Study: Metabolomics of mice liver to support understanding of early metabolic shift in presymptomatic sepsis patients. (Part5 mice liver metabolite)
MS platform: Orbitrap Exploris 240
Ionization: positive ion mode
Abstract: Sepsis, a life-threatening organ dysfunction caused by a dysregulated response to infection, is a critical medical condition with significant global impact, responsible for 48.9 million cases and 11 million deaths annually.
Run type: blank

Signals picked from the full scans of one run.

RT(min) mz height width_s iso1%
7.76 250.178 2.4e7 4 14
7.76 282.204 1.9e7 3 16
7.76 211.169 5.8e6 4 14
7.76 193.159 5.4e6 4 14
7.76 175.148 3.4e6 4 14
7.76 266.152 2.6e6 4 12
7.76 229.180 2.5e6 4 16
7.76 298.178 1.4e6 4 -
7.76 243.195 1.4e6 4 -
7.76 242.211 1.1e6 3 -
7.76 177.055 9.2e5 3 -
7.76 227.212 7.6e5 4 -
7.76 109.101 6.1e5 5 -
7.76 95.085 5.9e5 7 -
7.77 87.080 2.1e7 7 -
7.80 346.222 7.2e5 3 -
7.82 223.064 3.0e7 3 -
7.82 263.056 5.2e6 3 -
7.82 224.063 3.8e6 3 -
7.82 225.061 3.0e6 3 -
7.82 448.218 1.7e6 3 -
7.82 225.043 1.2e6 3 -
7.82 264.055 7.6e5 3 -
7.82 237.079 7.3e5 3 -
7.82 265.053 5.0e5 3 -
7.83 170.154 7.9e5 3 -
7.83 240.196 5.3e5 3 -
7.84 265.104 1.2e6 3 -
7.84 237.157 7.3e5 3 -
7.84 308.171 6.1e5 4 -
7.86 87.080 2.7e7 5 -
7.86 158.154 5.0e6 3 10
7.86 317.243 6.5e5 3 -
7.87 73.065 7.9e6 15 -
7.88 327.008 1.7e7 3 10
7.88 251.000 5.4e6 3 6
7.88 331.002 5.4e6 3 11
7.88 174.992 1.4e6 3 -
7.88 534.255 1.0e6 3 -
7.88 348.990 5.8e5 3 -
7.88 350.987 5.8e5 3 -
7.88 254.994 5.4e5 3 -
7.88 98.984 5.1e5 3 -
7.89 392.228 6.4e5 3 -
7.90 72.081 5.4e6 66 -
7.93 202.180 7.6e5 3 -
7.93 242.212 4.8e5 3 -
7.94 87.080 2.9e7 7 -
7.94 620.292 8.7e5 3 -
7.95 73.065 8.3e6 40 -
7.96 225.149 1.4e6 3 -
7.98 239.162 5.8e6 3 13
7.98 83.085 5.7e6 3 6
7.98 199.169 4.6e6 3 13
7.98 139.148 1.4e6 3 -
7.98 81.070 1.2e6 3 -
7.98 309.204 6.1e5 4 -
7.98 97.101 6.1e5 3 -
7.99 249.185 6.8e5 5 -
8.00 87.080 3.0e7 16 -
8.01 225.196 1.4e6 3 -
8.01 209.154 1.2e6 3 -
8.01 228.269 8.3e5 3 -
8.02 274.274 3.5e7 3 17
8.02 376.298 1.4e6 18 -
8.02 295.190 5.1e5 3 -
8.03 338.342 2.3e7 19 23
8.03 360.324 6.6e6 18 25
8.05 288.290 9.4e5 7 22
8.06 227.201 7.1e5 3 -
8.06 369.384 6.8e5 17 31
8.06 446.254 5.4e5 3 -
8.07 87.080 2.8e7 3 -
8.07 415.212 1.1e7 3 25
8.07 432.238 6.8e6 3 28
8.07 249.206 1.7e6 4 12
8.07 302.269 1.6e6 3 18
8.07 171.138 5.2e5 26 -
8.10 340.348 6.3e5 20 -
8.11 230.248 7.9e5 3 -
8.13 87.080 2.8e7 3 -
8.13 287.269 9.3e6 3 18
8.13 231.159 3.4e6 3 14
8.13 171.102 2.1e6 3 -
8.13 189.112 8.3e5 3 -
8.13 129.055 8.2e5 3 -
8.13 253.180 5.2e5 6 -
8.14 101.096 6.2e6 13 -
8.14 288.290 3.6e6 3 20
8.14 227.164 2.1e6 4 13
8.14 209.154 1.4e6 4 15
8.14 249.146 8.2e5 4 -
8.15 256.227 2.9e6 3 12
8.15 221.117 1.3e6 3 -
8.15 278.209 1.2e6 3 -
8.15 290.269 1.0e6 3 -
8.15 277.180 8.9e5 3 -
8.15 310.235 8.5e5 3 -
8.16 172.170 1.9e6 3 -
8.21 101.096 6.1e6 3 -
8.22 279.102 1.3e7 3 20
8.22 251.070 3.1e6 3 18
8.22 347.125 1.0e6 5 24
8.22 311.128 5.4e5 3 -
8.23 87.080 2.5e7 3 -
8.24 177.055 7.2e5 3 -
8.25 101.096 6.2e6 9 -
8.25 601.375 1.8e6 3 64
8.25 623.388 1.5e6 3 26
8.25 239.162 8.5e5 4 -
8.25 645.903 8.2e5 3 -
8.25 263.082 5.7e5 3 -
8.26 325.144 5.7e6 3 21
8.26 557.349 2.0e6 3 -
8.26 579.362 1.9e6 4 64
8.26 111.117 8.5e5 6 -
8.26 304.300 7.2e5 4 -
8.26 229.143 6.4e5 3 -
8.27 223.064 6.2e6 3 -
8.27 297.083 2.6e6 3 -
8.27 513.322 1.7e6 4 20
8.27 491.309 1.6e6 3 -
8.27 469.296 1.2e6 3 47
8.27 315.093 1.2e6 3 -
8.27 337.075 7.7e5 3 -
8.27 299.062 7.5e5 3 -
8.27 224.062 7.3e5 3 -
8.27 332.120 6.6e5 3 -
8.27 225.061 6.4e5 3 -
8.27 298.082 6.0e5 3 -
8.27 430.888 5.2e5 3 -
8.28 87.080 2.6e7 3 -
8.28 288.290 1.4e6 3 19
8.28 447.283 7.7e5 4 60
8.28 268.227 7.1e5 5 20
8.28 788.480 5.3e5 3 -
8.28 744.454 5.3e5 3 -
8.32 689.427 5.5e5 4 71
8.32 325.201 5.3e5 4 -
8.33 623.388 2.3e6 3 70
8.33 645.401 1.6e6 4 73
8.33 667.414 9.3e5 3 75
8.34 579.362 3.7e6 3 58
8.34 557.348 3.6e6 3 66
8.34 601.375 2.8e6 3 67
8.34 209.190 7.9e5 3 -
8.34 249.183 7.8e5 5 -
8.34 191.179 7.0e5 5 15
8.34 297.204 6.0e5 75 19
8.35 87.080 2.6e7 3 -
8.35 535.335 4.4e6 4 53
8.35 513.322 4.2e6 3 56
8.35 327.078 2.7e6 3 19
8.35 310.201 6.9e5 3 -
8.36 491.309 3.8e6 3 49
8.36 469.296 2.8e6 4 59
8.36 447.283 2.6e6 3 49
8.36 294.206 1.1e6 3 19
8.36 876.532 9.5e5 3 41
8.36 920.558 6.5e5 3 49
8.36 221.117 5.1e5 4 -
8.37 744.453 2.3e6 3 43
8.37 788.480 1.9e6 3 47
8.37 425.270 1.7e6 3 43
8.37 231.159 1.7e6 3 -
8.37 832.506 1.5e6 3 43
8.37 175.096 9.0e5 3 -
8.37 403.257 8.9e5 3 41
8.38 700.427 2.2e6 3 41
8.38 656.401 2.0e6 3 35
8.38 612.374 1.6e6 3 37
8.38 568.348 1.3e6 3 34
8.38 524.322 9.3e5 3 27
8.39 309.206 1.7e6 3 -
8.39 480.296 5.5e5 4 30
8.40 345.275 3.0e6 3 19
8.44 239.164 1.7e6 3 16
8.45 310.201 8.3e5 3 18
8.47 101.096 4.9e6 8 -
8.47 324.275 3.0e6 3 18
8.47 331.188 8.1e5 3 22
8.47 301.249 6.4e5 3 -
8.48 291.196 9.5e5 4 21
8.49 343.296 3.1e6 3 19
8.49 365.278 7.0e5 3 -
8.51 161.096 3.1e6 3 13
8.51 277.180 2.6e6 3 19
8.51 203.107 1.8e6 3 13
8.51 221.117 1.2e6 5 15
8.51 280.248 6.9e5 4 -
8.51 238.144 6.3e5 3 -
8.51 263.222 5.1e5 4 -
8.52 299.162 3.3e6 3 21
8.52 354.285 2.0e6 4 21
8.61 235.169 1.3e6 4 17
8.61 256.300 7.8e5 5 21
8.62 73.065 6.6e6 9 -
8.62 302.305 4.2e6 3 19
8.64 87.080 2.5e7 11 -
8.66 189.112 7.3e5 4 -
8.66 129.055 5.6e5 3 -
8.67 245.175 6.3e6 3 14
8.67 101.096 4.8e6 8 -
8.67 115.039 4.3e6 3 5
8.67 171.102 3.1e6 3 12
8.67 267.157 7.2e5 4 -
8.70 189.073 1.3e6 135 -
8.70 315.264 7.6e5 6 21
8.73 682.290 5.4e5 61 -
8.77 101.096 5.0e6 4 -
8.77 249.185 3.3e6 4 18
8.79 73.065 7.7e6 5 -
8.80 87.080 2.8e7 11 -
8.80 101.096 5.2e6 10 -
8.80 451.276 1.1e6 4 33
8.80 213.149 1.0e6 4 -
8.81 430.346 2.3e8 4 27
8.81 842.659 8.7e7 3 55
8.81 377.299 2.5e7 4 25
8.81 825.633 2.2e7 3 53
8.81 847.615 1.3e7 3 54
8.81 435.302 1.0e7 4 30
8.81 359.288 6.8e6 4 26
8.81 395.309 5.5e6 4 25
8.81 358.282 4.6e6 4 -
8.81 93.630 3.9e6 3 -
8.81 429.340 2.2e6 3 -
8.81 467.239 1.6e6 3 22
8.81 540.269 1.5e6 4 33
8.81 841.654 1.4e6 3 -
8.81 444.362 1.2e6 5 29
8.81 376.293 1.1e6 4 -
8.81 863.587 1.0e6 3 46
8.81 91.738 8.2e5 3 -
8.81 879.552 8.1e5 3 -
8.81 93.628 6.4e5 3 -
8.81 657.428 5.9e5 3 -
8.81 868.656 5.9e5 3 46
8.81 413.320 5.8e5 3 -
8.81 93.853 5.1e5 3 -
8.81 581.232 5.0e5 4 -
8.82 72.081 5.4e6 66 -
8.82 202.078 2.9e6 4 13
8.82 315.301 1.7e6 3 19
8.82 458.342 1.3e6 3 23
8.82 203.086 7.8e5 4 -
8.82 316.321 7.0e5 4 -
8.83 783.552 1.1e6 3 -
8.83 349.259 6.8e5 4 -
8.83 778.598 6.1e5 3 39
8.84 371.241 1.8e7 3 21
8.84 331.248 1.2e7 3 19
8.84 310.311 1.3e6 12 27
8.84 257.211 1.3e6 4 16
8.84 366.285 1.0e6 3 -
8.84 387.215 6.9e5 3 -
8.85 313.144 7.5e6 4 23
8.85 91.054 3.6e6 4 7
8.85 335.126 1.3e6 3 22
8.85 248.258 4.9e5 3 -
8.86 205.086 5.1e6 4 14
8.86 265.216 5.1e5 3 -
8.87 149.023 7.7e6 5 9
8.87 279.159 6.9e6 3 16
8.87 244.227 6.0e6 3 15
8.87 163.039 1.6e6 5 10
8.87 266.209 1.4e6 3 14
8.87 195.102 5.2e5 4 -
8.92 259.190 5.1e6 3 15
8.92 361.222 1.9e6 4 19
8.92 383.204 8.2e5 4 20
8.92 129.055 6.0e5 3 -
8.93 389.112 3.0e6 3 30
8.93 297.082 2.7e6 3 -
8.93 223.064 1.2e6 3 -
8.93 167.055 7.2e5 3 -
8.93 371.101 6.9e5 3 34
8.93 298.082 5.3e5 3 -
8.94 200.201 1.1e7 3 13
8.94 222.183 1.5e6 3 -
8.97 149.023 1.5e7 4 9
8.97 279.159 1.3e7 4 18
8.97 205.086 1.2e7 4 13
8.97 163.039 4.0e6 4 9
8.97 301.141 3.3e6 4 17
9.00 185.117 2.3e6 4 10
9.01 399.235 7.5e5 4 19
9.03 271.227 1.4e6 5 20
9.04 285.242 8.0e5 5 18
9.05 297.204 3.1e6 3 15
9.05 292.285 7.7e5 3 -
9.05 275.222 7.2e5 4 -
9.05 275.258 6.4e5 4 -
9.06 257.211 3.9e6 5 19
9.06 191.086 1.7e6 4 16
9.07 87.080 2.8e7 12 -
9.07 366.285 1.1e7 5 20
9.07 73.065 7.6e6 64 -
9.07 834.390 5.1e5 3 -
9.08 371.240 7.6e7 5 20
9.08 331.248 4.4e7 4 20
9.08 349.258 1.5e7 5 19
9.08 101.096 5.5e6 12 -
9.08 387.215 4.4e6 5 20
9.08 380.301 2.0e6 5 22
9.08 719.492 8.8e5 3 49
9.08 392.281 6.2e5 6 -
9.09 397.237 5.8e5 7 -
9.10 321.167 7.6e5 3 -
9.12 200.201 1.2e6 5 -
9.14 416.367 1.4e6 4 32
9.16 101.096 5.3e6 3 -
9.17 440.268 2.6e6 4 21
9.17 247.227 7.2e5 10 -
9.17 423.242 5.7e5 4 -
9.18 336.311 2.1e6 4 20
9.18 443.205 1.9e6 4 19
9.18 421.223 1.2e6 4 18
9.18 416.268 9.9e5 4 -
9.18 319.284 8.5e5 4 -
9.18 459.179 7.9e5 4 -
9.19 709.385 1.2e6 9 -
9.20 746.510 1.4e6 10 -
9.20 291.253 1.2e6 8 -
9.20 746.668 1.2e6 12 -
9.20 308.280 6.5e5 7 -
9.20 335.279 5.0e5 9 -
9.21 746.616 1.5e6 11 30
9.21 834.039 7.1e5 9 -
9.21 352.306 5.6e5 8 -
9.22 273.185 1.3e6 4 23
9.22 709.486 9.5e5 3 -
9.22 787.760 7.6e5 9 98
9.22 788.204 7.4e5 12 -
9.22 835.567 6.6e5 9 -
9.22 675.652 6.1e5 7 -
9.22 710.536 5.8e5 7 -
9.24 746.721 1.4e6 6 -
9.24 886.479 1.2e6 4 -
9.24 834.628 6.8e5 5 73
9.24 788.316 5.8e5 9 -
9.24 835.333 5.7e5 5 -
9.24 710.383 5.0e5 12 -
9.24 746.878 5.0e5 11 -
9.25 87.080 3.0e7 9 -
9.25 101.096 5.8e6 7 -
9.25 788.038 1.8e6 10 -
9.25 834.215 1.7e6 5 -
9.25 394.280 1.3e6 5 21
9.25 834.451 1.1e6 5 33
9.25 834.392 9.3e5 10 -
9.25 749.402 6.8e5 3 -
9.25 709.085 6.3e5 11 -
9.25 675.558 5.6e5 7 -
9.25 749.506 5.2e5 7 -
9.26 297.204 4.9e7 4 17
9.26 257.211 2.9e7 3 16
9.26 275.222 2.0e7 3 17
9.26 399.235 4.3e6 5 21
9.26 313.178 2.6e6 5 19
9.26 571.418 2.6e6 3 34
9.26 787.871 2.4e6 9 -
9.26 359.243 2.3e6 4 17
9.26 787.983 2.2e6 5 15
9.26 746.457 1.8e6 7 -
9.26 292.248 1.4e6 3 -
9.26 834.157 1.3e6 9 -
9.26 746.404 1.3e6 3 -
9.26 746.774 1.2e6 9 57
9.26 787.816 1.2e6 7 131
9.26 834.275 1.0e6 10 -
9.26 709.135 9.1e5 7 -
9.26 789.259 8.0e5 7 -
9.26 789.147 6.8e5 4 -
9.26 945.307 6.3e5 8 -
9.26 789.203 6.0e5 10 -
9.26 747.931 6.0e5 9 -
9.26 887.728 5.8e5 9 -
9.26 945.375 5.7e5 7 -
9.26 945.442 5.7e5 9 -
9.26 748.877 5.6e5 4 -
9.26 746.931 5.0e5 7 -
9.26 109.101 5.0e5 5 -
9.27 460.294 3.5e6 3 22
9.27 380.337 3.3e6 3 23
9.27 746.563 2.4e6 5 -
9.27 183.174 2.2e6 3 15
9.27 787.927 2.0e6 10 -
9.27 834.097 1.4e6 4 -
9.27 709.435 1.4e6 3 33
9.27 709.235 1.4e6 10 26
9.27 465.249 1.3e6 3 -
9.27 788.094 1.2e6 10 39
9.27 709.335 1.2e6 12 57
9.27 487.232 1.2e6 4 20
9.27 886.353 1.1e6 5 -
9.27 886.291 8.6e5 5 -
9.27 886.540 8.5e5 4 -
9.27 886.229 7.8e5 5 -
9.27 886.416 7.7e5 8 -
